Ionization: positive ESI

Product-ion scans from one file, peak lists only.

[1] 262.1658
144.1207[100%] 145.1226[10%] 147.0837[18%] 156.0842[6%] 172.1156[32%] 191.0921[4%] 200.1468[5%] 218.1030[5%]
218.1394[35%] 219.1407[7%] 246.1345[45%] 247.1360[7%] 262.1658[28%]

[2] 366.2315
114.0916[10%] 130.0686[6%] 144.0843[6%] 262.1657[60%] 263.1675[10%] 276.1815[16%] 350.2005[100%] 351.2020[23%]
352.1992[9%] 364.2160[10%] 366.2315[27%]

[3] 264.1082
86.0060[6%] 89.0416[74%] 90.0422[5%] 91.0571[6%] 100.0214[25%] 100.0569[6%] 105.0729[8%] 116.0524[46%]
146.0269[4%] 146.0631[13%] 147.0656[31%] 148.0649[4%] 192.0671[5%] 234.0978[5%] 248.0769[82%] 249.0777[13%]
250.0750[7%] 264.1082[100%]

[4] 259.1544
142.0808[4%] 147.0656[29%] 149.0450[7%] 169.1043[16%] 171.1200[100%] 172.1224[11%] 245.1389[91%] 246.1406[17%]
247.1371[5%] 259.1544[5%]

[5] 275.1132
147.0656[14%] 185.0629[100%] 186.0653[11%] 259.0818[21%]

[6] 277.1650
97.0648[10%] 115.0752[11%] 147.0655[6%] 171.0835[9%] 187.1149[100%] 188.1168[11%] 261.1337[24%] 262.1350[4%]

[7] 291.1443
111.0442[79%] 112.0475[5%] 141.0730[8%] 185.0629[4%] 201.0943[100%] 202.0966[11%] 275.1131[23%] 276.1147[4%]

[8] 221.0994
131.0492[100%] 132.0526[9%] 205.0681[75%] 206.0704[10%] 221.0994[52%]

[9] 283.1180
151.0573[16%] 179.0886[14%] 193.0679[66%] 194.0701[8%] 239.1281[19%] 267.0868[100%] 268.0883[19%] 269.0853[6%]
283.1180[69%]

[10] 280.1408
264.1096[96%] 265.1110[17%] 266.1075[6%] 280.1407[100%]

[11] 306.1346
290.1032[100%] 291.1052[18%] 292.1020[6%] 306.1346[48%]

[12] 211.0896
121.0396[100%] 122.0428[6%] 167.0999[5%] 195.0584[51%] 196.0602[6%] 211.0896[64%]

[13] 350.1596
117.0369[4%] 160.0752[11%] 232.1151[100%] 233.1178[16%] 260.1457[8%] 334.1286[69%] 335.1316[18%] 336.1273[5%]
350.1596[86%]

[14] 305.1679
86.0601[2%] 116.0528[1%] 132.0836[2%] 174.0911[12%] 175.0945[1%] 202.1225[3%] 215.1177[4%] 232.1151[6%]
233.1266[2%] 245.1230[6%] 246.1303[16%] 247.1335[3%] 248.1294[1%] 274.1622[1%] 289.1364[7%] 290.1380[1%]
303.1515[1%] 305.1679[100%]

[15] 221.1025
103.0575[63%] 147.0658[100%] 148.0668[12%] 149.0628[8%] 163.0970[7%] 177.0764[39%] 178.0775[5%] 205.0713[49%]
206.0727[7%] 221.1025[6%]

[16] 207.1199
91.0546[9%] 117.0699[100%] 118.0733[8%] 119.0855[15%] 145.1012[12%] 157.1014[4%] 191.0888[11%] 205.1044[6%]
207.1199[11%]

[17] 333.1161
139.0021[7%] 147.0652[5%] 171.0284[5%] 211.0418[22%] 243.0683[100%] 244.0706[7%] 254.1311[6%] 317.0870[22%]

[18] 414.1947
91.0570[12%] 130.0324[6%] 146.0634[14%] 147.0656[7%] 179.0523[20%] 267.1235[84%] 268.1263[19%] 269.1232[7%]
280.1197[6%] 296.1498[25%] 297.1515[7%] 306.1344[9%] 308.1134[8%] 397.1688[11%] 398.1643[100%] 399.1661[28%]
400.1636[12%] 414.1947[69%]

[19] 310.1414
205.0680[46%] 206.0702[6%] 221.0993[100%] 222.1018[15%] 249.1305[7%] 261.1305[4%] 295.1180[8%]

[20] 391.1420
147.0654[8%] 211.0424[31%] 285.0607[6%] 301.0924[100%] 302.0945[18%] 303.0903[6%] 375.1112[34%] 376.1121[9%]
377.1103[4%]

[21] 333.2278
95.0605[18%] 97.0646[10%] 103.0574[12%] 135.1168[36%] 147.0657[9%] 151.1120[20%] 153.1275[79%] 154.0975[8%]
154.1304[8%] 227.1461[21%] 241.1618[11%] 243.1776[100%] 244.1804[16%] 301.1648[16%] 317.1964[97%] 318.1981[21%]
331.2121[14%] 333.2278[54%]

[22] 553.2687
136.0868[16%] 147.0656[22%] 255.1223[14%] 259.1181[100%] 260.1198[19%] 283.1181[89%] 284.1199[19%] 333.1365[10%]
345.1734[33%] 346.1739[9%] 357.1368[20%] 373.1681[26%] 419.1918[26%] 420.1938[8%] 447.1864[8%] 537.2376[57%]
538.2390[25%] 539.2372[14%]

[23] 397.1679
219.0468[17%] 307.1180[49%] 308.1194[11%] 381.1369[100%] 382.1384[29%] 383.1360[11%] 397.1678[82%]

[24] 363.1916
86.0597[2%] 116.0528[3%] 232.1148[5%] 273.1419[2%] 290.1393[5%] 291.1490[2%] 303.1465[6%] 304.1541[7%]
305.1562[2%] 347.1603[36%] 348.1620[10%] 349.1595[3%] 361.1748[1%] 363.1916[100%]

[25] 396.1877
103.0574[22%] 136.0617[100%] 137.0646[5%] 164.0929[22%] 176.0927[5%]

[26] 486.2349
100.0581[6%] 147.0658[11%] 218.1031[100%] 219.1042[14%] 220.1006[6%] 267.1230[7%] 368.1898[5%] 470.2036[37%]
471.2048[14%] 472.2027[6%] 486.2349[19%]

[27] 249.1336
131.0888[100%] 132.0908[9%] 147.0657[28%] 205.1077[37%] 206.1091[5%] 233.1026[23%]

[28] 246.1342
128.0890[55%] 129.0913[5%] 147.0655[13%] 156.0840[26%] 184.1154[12%] 202.1079[89%] 203.1091[13%] 204.1055[5%]
230.1030[100%] 231.1043[16%] 232.1005[6%] 246.1342[69%]

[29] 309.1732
103.0574[100%] 104.0591[6%] 129.0730[36%] 147.0656[20%] 177.0762[14%] 203.0920[7%] 205.1074[5%] 219.1231[8%]
293.1420[9%]

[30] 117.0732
103.0574[100%] 104.0590[6%]

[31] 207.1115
104.0495[23%] 119.0369[7%] 124.0369[6%] 134.0597[17%] 155.1180[98%] 156.1208[8%] 161.0710[7%] 169.0584[35%]
177.1197[100%] 178.1231[8%] 193.0970[22%]

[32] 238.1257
89.0418[54%] 103.0574[100%] 104.0495[28%] 105.0338[14%] 105.0538[7%] 119.0523[39%] 148.0757[42%] 176.0891[70%]
177.0914[9%] 192.0839[23%] 204.1203[7%] 206.0995[13%] 238.1257[12%]

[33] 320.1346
116.0525[7%] 158.0995[34%] 160.0789[52%] 161.0809[4%] 202.0894[89%] 203.0916[9%] 214.0528[6%] 230.0843[100%]
231.0863[12%] 304.1032[42%] 305.1048[7%] 320.1346[37%]

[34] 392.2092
117.0729[100%] 118.0747[7%] 131.0522[20%] 133.0679[5%] 140.0706[6%] 147.0654[10%] 160.0788[32%] 171.0835[17%]
174.0943[5%] 189.0757[6%] 191.0915[19%] 200.0910[6%] 203.0918[7%] 217.1070[5%] 219.1230[49%] 220.1244[8%]
234.0973[5%] 293.1418[12%]

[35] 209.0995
119.0495[100%] 120.0528[8%] 193.0683[56%] 194.0705[7%] 209.0995[14%]

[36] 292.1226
102.0371[11%] 108.0253[5%] 128.0318[100%] 174.0766[10%] 202.0717[26%]

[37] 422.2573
91.0572[5%] 103.0573[14%] 117.0729[16%] 129.0729[5%] 143.0887[4%] 157.1041[11%] 187.1018[4%] 247.1534[7%]
277.1523[9%] 332.2070[24%] 333.2083[6%] 406.2263[100%] 407.2278[28%] 408.2249[11%] 422.2573[50%]

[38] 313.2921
85.1012[33%] 91.0574[100%] 92.0582[6%] 93.0543[5%] 97.1012[82%] 98.1048[6%] 99.1169[5%] 103.0574[33%]
111.1169[52%] 112.1201[4%] 119.0887[12%] 125.1324[23%] 139.1481[6%] 299.2765[49%] 300.2793[10%] 313.2921[15%]

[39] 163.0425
91.0575[48%] 92.0579[2%] 117.0367[9%] 117.0732[3%] 119.0888[15%] 131.0885[3%] 147.0112[52%] 148.0124[4%]
163.0425[100%]

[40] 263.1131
129.0730[100%] 130.0750[8%] 147.0657[71%] 148.0667[8%] 149.0628[5%] 157.0317[7%] 173.0629[24%] 247.0817[28%]
248.0832[4%] 263.1131[43%]

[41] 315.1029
299.0717[100%] 300.0726[20%] 301.0698[9%] 315.1029[76%]

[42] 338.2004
102.0737[13%] 129.0735[100%] 130.0752[10%] 203.0922[44%] 204.0937[6%] 234.1343[14%] 322.1691[5%] 338.2004[13%]

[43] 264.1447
103.0574[7%] 130.0682[10%] 146.0633[4%] 146.0996[100%] 147.1015[10%] 158.0633[16%] 174.0946[17%] 220.1185[5%]
248.1133[29%] 249.1146[5%] 264.1447[33%]

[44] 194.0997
104.0495[23%] 105.0336[5%] 116.0525[5%] 122.0601[10%] 178.0684[100%] 179.0707[12%] 194.0997[59%]

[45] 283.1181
151.0574[8%] 179.0887[5%] 193.0680[100%] 194.0704[12%] 239.1284[6%] 267.0868[68%] 268.0888[13%] 269.0852[4%]
283.1181[11%]

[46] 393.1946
91.0574[7%] 113.0596[12%] 141.0546[9%] 147.0654[20%] 169.1040[9%] 203.1096[8%] 213.0942[100%] 214.0965[12%]
259.1540[8%] 261.1337[21%] 275.1492[80%] 276.1506[15%] 287.1129[27%] 303.1438[17%] 349.1679[28%] 377.1635[88%]
378.1643[24%] 379.1617[9%]

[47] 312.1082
106.0287[4%] 147.0655[11%] 150.0185[11%] 194.0629[4%] 222.0581[100%] 223.0602[13%] 296.0769[40%] 297.0790[8%]
312.1082[25%]

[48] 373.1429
147.0655[5%] 255.0979[8%] 283.0927[19%] 357.1118[100%] 358.1128[24%] 359.1098[11%] 373.1429[92%]

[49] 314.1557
104.0495[68%] 105.0527[11%] 107.0491[30%] 132.0444[7%] 179.0887[100%] 180.0910[13%] 193.0881[5%] 224.1069[100%]
225.1101[14%] 236.1099[6%] 252.1382[11%] 298.1256[26%] 299.1277[5%]

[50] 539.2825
87.0552[25%] 129.0659[22%] 133.0681[8%] 147.0654[11%] 201.1055[33%] 202.1122[15%] 205.1076[11%] 227.1207[10%]
231.1162[15%] 246.1337[22%] 269.1314[44%] 300.1445[11%] 319.1573[9%] 359.1818[8%] 523.2511[100%] 524.2524[38%]
525.2501[17%] 539.2825[16%]

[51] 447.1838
105.0335[48%] 369.1375[6%] 431.1529[100%] 432.1543[33%] 433.1522[12%] 447.1838[73%]

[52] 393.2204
146.0812[6%] 174.1129[100%] 175.1138[13%] 176.1098[7%] 232.1151[13%] 260.1462[4%] 377.1891[30%] 378.1906[9%]
393.2204[4%]

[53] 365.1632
85.0288[21%] 91.0577[40%] 103.0575[29%] 113.0238[15%] 117.0369[54%] 129.0730[31%] 141.0735[28%] 147.0658[71%]
157.0682[100%] 163.0976[13%] 189.0766[26%] 205.1076[16%] 215.0924[73%] 216.0938[13%] 231.0871[43%] 259.0816[27%]
349.1314[14%] 365.1632[29%]

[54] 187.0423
99.0077[5%] 113.0235[71%] 114.0274[4%] 131.0341[3%] 171.0471[10%] 187.0423[100%]

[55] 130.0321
86.0407[1%] 91.0576[4%] 97.0400[1%] 97.0760[10%] 98.0795[1%] 100.0581[3%] 102.0548[1%] 103.0218[1%]
109.0759[2%] 114.0733[17%] 115.0510[1%] 115.0778[2%] 116.0704[1%] 118.0682[1%] 119.0876[1%] 130.0321[100%]

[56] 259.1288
114.0734[15%] 130.0321[5%] 141.0843[12%] 146.0634[16%] 147.0653[5%] 202.0714[7%] 215.1033[10%] 218.1029[100%]
219.1042[15%] 220.1008[6%] 243.0978[8%] 259.1288[6%]

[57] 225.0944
135.0443[100%] 136.0478[8%] 181.1044[14%] 209.0631[98%] 210.0654[12%] 225.0944[56%]

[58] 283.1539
121.0651[10%] 179.0889[11%] 193.1045[100%] 194.1072[13%] 195.1028[5%] 221.1358[17%] 233.1356[4%] 267.0983[21%]
267.1234[52%] 268.1250[11%] 283.1539[7%]

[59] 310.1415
149.0599[8%] 221.0994[100%] 222.1019[15%] 249.1305[6%] 295.1182[23%] 296.1197[5%]

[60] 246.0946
156.0445[100%] 157.0477[9%] 184.0758[15%] 230.0633[44%] 231.0657[6%] 246.0947[69%]

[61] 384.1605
147.0655[4%] 223.0783[5%] 267.1230[25%] 268.1250[5%] 295.1182[100%] 295.1534[7%] 296.1194[21%] 297.1163[7%]
323.1490[6%] 341.1413[8%] 369.1370[85%] 370.1385[23%] 371.1356[9%] 384.1605[25%]

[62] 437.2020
103.0576[54%] 117.0368[23%] 129.0733[14%] 147.0660[97%] 149.0451[18%] 157.0682[26%] 189.0764[100%] 190.0778[13%]
191.0920[33%] 205.1075[34%] 217.1077[23%] 257.1030[18%] 292.1342[42%] 303.1625[13%] 319.1579[40%] 331.1213[15%]
347.1528[35%] 421.1719[25%]

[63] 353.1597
145.0649[25%] 173.0599[100%] 174.0632[10%] 201.0911[12%] 263.1100[51%] 264.1125[9%] 337.1289[19%] 338.1302[4%]

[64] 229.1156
130.0650[6%] 202.1048[100%] 203.1076[15%] 229.1156[12%]

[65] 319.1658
90.0736[4%] 130.0651[4%] 202.1048[36%] 203.1114[15%] 204.1162[3%] 229.1154[3%] 230.1358[2%] 247.1261[5%]
303.1346[43%] 304.1363[9%] 305.1330[3%] 319.1658[100%]

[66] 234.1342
116.0891[100%] 117.0908[7%] 144.0840[56%] 145.0858[5%] 146.0634[5%] 147.0655[7%] 162.0947[4%] 190.1081[51%]
191.1087[7%] 218.1031[54%] 219.1040[8%] 232.1184[11%] 234.1342[31%]

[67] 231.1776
97.1014[5%] 117.0367[13%] 123.1170[9%] 125.0963[7%] 139.1118[16%] 141.1275[82%] 142.1307[8%] 215.1462[100%]
216.1487[13%] 229.1618[33%] 231.1776[52%]

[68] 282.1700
102.0735[100%] 103.0743[6%] 120.0809[11%] 192.1206[29%] 220.1516[4%] 266.1393[38%] 267.1413[8%]

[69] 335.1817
109.0763[5%] 184.0792[12%] 200.1105[100%] 201.1129[12%] 202.1076[4%] 227.1220[5%] 245.1317[13%] 301.1402[9%]
317.1714[7%] 318.1548[5%] 319.1507[7%] 335.1817[28%]

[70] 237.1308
147.0806[100%] 148.0839[9%] 221.0995[76%] 222.1020[14%] 237.1308[31%]

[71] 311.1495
103.0569[6%] 147.0658[13%] 193.1046[100%] 194.1069[13%] 221.0994[5%] 221.1355[7%] 267.1234[10%] 295.1184[22%]
296.1203[5%]

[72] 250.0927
104.0529[100%] 132.0479[8%] 160.0427[33%] 175.0658[5%] 202.0895[25%] 222.0980[14%] 234.0613[6%] 250.0927[6%]

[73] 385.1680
91.0577[4%] 147.0656[8%] 219.0868[28%] 220.0880[4%] 223.0786[28%] 251.1097[19%] 267.1232[32%] 268.1251[7%]
295.1181[100%] 296.1201[21%] 297.1170[6%] 323.1497[8%] 341.1419[12%] 369.1371[68%] 370.1387[19%] 371.1357[7%]

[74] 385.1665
179.0522[12%] 267.1232[100%] 268.1250[20%] 269.1213[6%] 295.1545[11%] 369.1371[72%] 370.1389[21%] 371.1361[8%]
385.1665[16%]
